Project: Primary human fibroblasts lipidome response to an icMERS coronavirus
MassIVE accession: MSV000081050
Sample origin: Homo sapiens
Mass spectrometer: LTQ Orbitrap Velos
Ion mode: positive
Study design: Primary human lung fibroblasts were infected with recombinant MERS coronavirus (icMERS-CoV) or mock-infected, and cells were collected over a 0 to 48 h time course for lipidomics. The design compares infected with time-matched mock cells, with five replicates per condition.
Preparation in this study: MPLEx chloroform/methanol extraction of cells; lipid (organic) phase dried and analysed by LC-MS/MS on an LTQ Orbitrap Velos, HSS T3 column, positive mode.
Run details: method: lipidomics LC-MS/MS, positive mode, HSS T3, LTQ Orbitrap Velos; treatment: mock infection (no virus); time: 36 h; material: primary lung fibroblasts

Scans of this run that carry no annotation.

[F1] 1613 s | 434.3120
ABUNDANT, >50%:
322.9998; 416.3314; 417.4342
LESS ABUNDANT, 15-50%:
374.2499
LOW ABUNDANCE, <15%:
211.0390; 324.2921; 349.2823; 375.2613; 376.2645; 377.3700; 378.2380; 389.3407; 390.1622; 428.4074

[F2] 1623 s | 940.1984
ABUNDANT, >50%:
566.2662; 584.3276
LESS ABUNDANT, 15-50%:
340.0943
LOW ABUNDANCE, <15%:
672.9694; 850.1613; 853.6512; 854.7023; 855.7690; 918.5652; 921.9111; 923.4073

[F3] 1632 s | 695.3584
ABUNDANT, >50%:
594.5876
LESS ABUNDANT, 15-50%:
438.4152; 439.3553; 571.5586; 595.3350; 596.5833; 597.7452; 611.2114; 635.1708; 651.0993; 676.2887; 677.1226; 677.9186; 686.2567

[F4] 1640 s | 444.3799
ABUNDANT, >50%:
388.3521; 408.7270; 426.4693; 427.4086; 429.1647
LESS ABUNDANT, 15-50%:
223.2140; 224.1233; 311.2292; 359.0494; 381.3504; 384.3606; 399.6861; 402.6815; 409.3975

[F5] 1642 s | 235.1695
ABUNDANT, >50%:
118.1277; 217.1360
LESS ABUNDANT, 15-50%:
109.1186; 179.2216
LOW ABUNDANCE, <15%:
97.0123; 113.1502; 125.1208; 131.0936; 145.0480; 157.0805; 175.8709; 189.2307; 193.1585; 217.9520

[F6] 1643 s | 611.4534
ABUNDANT, >50%:
594.5269
LESS ABUNDANT, 15-50%:
355.0921; 356.1576
LOW ABUNDANCE, <15%:
357.2517; 372.3208; 499.2814; 526.3649; 551.3492; 553.4473; 567.3416; 593.3630; 601.9392

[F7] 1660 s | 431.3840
ABUNDANT, >50%:
228.2097; 229.1971; 244.1476; 245.1823
LESS ABUNDANT, 15-50%:
173.1019; 174.1105; 209.2553; 227.2214; 415.3496
LOW ABUNDANCE, <15%:
163.0885; 164.1317; 198.1653; 199.1407; 321.0060

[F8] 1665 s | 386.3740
ABUNDANT, >50%:
368.2928; 369.2424
LESS ABUNDANT, 15-50%:
297.2972
LOW ABUNDANCE, <15%:
88.0350; 218.2410; 272.2362; 313.3470; 323.3115; 327.3741; 328.1620; 330.1978; 342.9494; 345.0362; 350.9369

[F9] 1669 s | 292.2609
ABUNDANT, >50%:
292.2604
LESS ABUNDANT, 15-50%:
128.9536
LOW ABUNDANCE, <15%:
109.1001; 271.2337; 274.1782

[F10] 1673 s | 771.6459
ABUNDANT, >50%:
712.7734; 753.4044
LESS ABUNDANT, 15-50%:
184.0262; 227.2778; 398.3175; 673.7159; 687.2682; 713.6343; 728.2325; 729.0895; 736.6658
LOW ABUNDANCE, <15%:
572.4172; 652.5789; 762.5880

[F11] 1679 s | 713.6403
ABUNDANT, >50%:
485.2926; 628.9787; 629.6797; 642.7897; 655.5317; 695.6171; 696.8369
LESS ABUNDANT, 15-50%:
434.3190; 437.3383; 555.3428; 615.8279; 627.0563; 657.9344; 670.3677

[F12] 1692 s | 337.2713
ABUNDANT, >50%:
319.3543
LESS ABUNDANT, 15-50%:
193.1374; 301.3620
LOW ABUNDANCE, <15%:
109.1259; 121.1318; 137.1827; 151.1219; 207.2573; 211.2623; 221.2608; 225.2840; 235.1987; 279.2415; 281.2851

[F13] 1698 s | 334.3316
ABUNDANT, >50%:
317.3423
LESS ABUNDANT, 15-50%:
299.3244; 316.2758
LOW ABUNDANCE, <15%:
165.0306; 179.1796; 185.1945; 198.2203; 203.2040; 212.1794; 226.2705; 238.1342; 278.1634; 289.3265; 331.3408

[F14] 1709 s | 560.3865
ABUNDANT, >50%:
542.5756; 543.4786
LESS ABUNDANT, 15-50%:
441.3804; 473.4212; 475.4623; 476.4489; 497.4393; 499.9067; 524.1500; 525.2239
LOW ABUNDANCE, <15%:
188.1284; 234.1977; 471.4825; 551.6718

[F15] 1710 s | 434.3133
ABUNDANT, >50%:
416.4797; 417.3581
LESS ABUNDANT, 15-50%:
322.9441; 349.2008; 374.3522; 375.3067; 376.3137; 389.3148; 392.1285
LOW ABUNDANCE, <15%:
219.1366; 325.0367; 361.2551; 373.3761; 377.3380

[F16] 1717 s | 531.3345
ABUNDANT, >50%:
171.0265; 361.2695; 472.2878
LESS ABUNDANT, 15-50%:
471.2954; 474.9937; 506.8526

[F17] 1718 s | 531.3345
ABUNDANT, >50%:
513.4590
LESS ABUNDANT, 15-50%:
457.3869; 472.4910; 473.4568; 475.4973
LOW ABUNDANCE, <15%:
249.2121; 361.4411; 415.2978; 443.4811; 446.4269; 447.3979; 495.6516; 496.4498; 514.4703

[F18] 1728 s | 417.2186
ABUNDANT, >50%:
361.1583
LESS ABUNDANT, 15-50%:
363.1537; 399.3551; 400.4071
LOW ABUNDANCE, <15%:
109.0864; 151.1036; 277.1195; 305.1017; 319.1360; 357.3802; 359.2768; 374.3600; 375.2529; 376.3347

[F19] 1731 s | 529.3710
ABUNDANT, >50%:
520.6247
LESS ABUNDANT, 15-50%:
469.3409; 484.4145; 511.4327; 521.4716
LOW ABUNDANCE, <15%:
255.1888; 391.3580; 455.2098; 470.2295; 471.4399; 473.3197; 485.1771; 487.5196; 512.5520

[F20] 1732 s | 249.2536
ABUNDANT, >50%:
132.0722
LESS ABUNDANT, 15-50%:
118.0460; 161.0537; 176.0755
LOW ABUNDANCE, <15%:
175.0653; 231.0841; 232.0483

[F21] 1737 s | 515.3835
ABUNDANT, >50%:
455.3050; 459.4686; 497.5093
LESS ABUNDANT, 15-50%:
321.0489; 401.1778; 430.2761; 431.2110; 457.2680; 469.4774; 480.2895; 498.3260; 506.5221
LOW ABUNDANCE, <15%:
309.3039; 440.3305

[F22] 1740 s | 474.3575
ABUNDANT, >50%:
195.1379; 196.1414
LOW ABUNDANCE, <15%:
109.1010; 139.0757; 151.1483; 332.1939; 362.1573; 363.1635; 419.2256

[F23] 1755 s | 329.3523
ABUNDANT, >50%:
98.9839; 273.1123
LESS ABUNDANT, 15-50%:
174.9933; 175.0760; 176.9896; 209.0960; 217.0491; 226.8872; 301.3292; 311.1635; 311.3130
LOW ABUNDANCE, <15%:
156.1736; 212.2387; 268.2628

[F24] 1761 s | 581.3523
ABUNDANT, >50%:
521.4853; 523.1171; 525.3699; 537.0864; 545.5462; 563.0007; 563.6058
LESS ABUNDANT, 15-50%:
227.1404; 307.2096; 493.4682; 497.3782; 519.9122; 535.4377; 546.6000

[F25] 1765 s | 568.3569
ABUNDANT, >50%:
523.3901
LESS ABUNDANT, 15-50%:
551.5421
LOW ABUNDANCE, <15%:
221.2415; 483.4757; 510.5749; 533.5660; 550.4739; 561.5468

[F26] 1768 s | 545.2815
ABUNDANT, >50%:
527.4896
LESS ABUNDANT, 15-50%:
363.3738; 485.3684; 487.3882; 501.3309; 528.5207
LOW ABUNDANCE, <15%:
351.4141; 373.3410; 428.8343; 460.1603; 482.5225; 500.6767; 503.5423; 519.2230

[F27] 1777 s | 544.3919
ABUNDANT, >50%:
526.3343; 527.4158
LESS ABUNDANT, 15-50%:
457.3871; 484.4764; 485.3862; 497.4821; 509.3957; 535.3227
LOW ABUNDANCE, <15%:
338.1684; 383.3848; 430.4137; 486.3013; 488.5509; 508.2343

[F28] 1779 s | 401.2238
ABUNDANT, >50%:
401.2239
LESS ABUNDANT, 15-50%:
345.1616; 346.1648
LOW ABUNDANCE, <15%:
283.2635; 289.0985; 311.2946; 312.2982; 313.3015

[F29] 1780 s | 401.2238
ABUNDANT, >50%:
312.3436; 345.2152; 346.1972
LESS ABUNDANT, 15-50%:
283.3518; 384.3269; 385.3675
LOW ABUNDANCE, <15%:
135.0809; 281.2581; 302.2717; 314.3497; 317.0976; 329.3829; 357.3867; 358.2530

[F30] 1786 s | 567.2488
ABUNDANT, >50%:
550.3958
LESS ABUNDANT, 15-50%:
549.3981
LOW ABUNDANCE, <15%:
211.1844; 311.3109; 312.3722; 322.1071; 371.1164; 429.4015; 482.5178; 504.4108; 507.5687; 509.4637; 532.4895; 561.9133
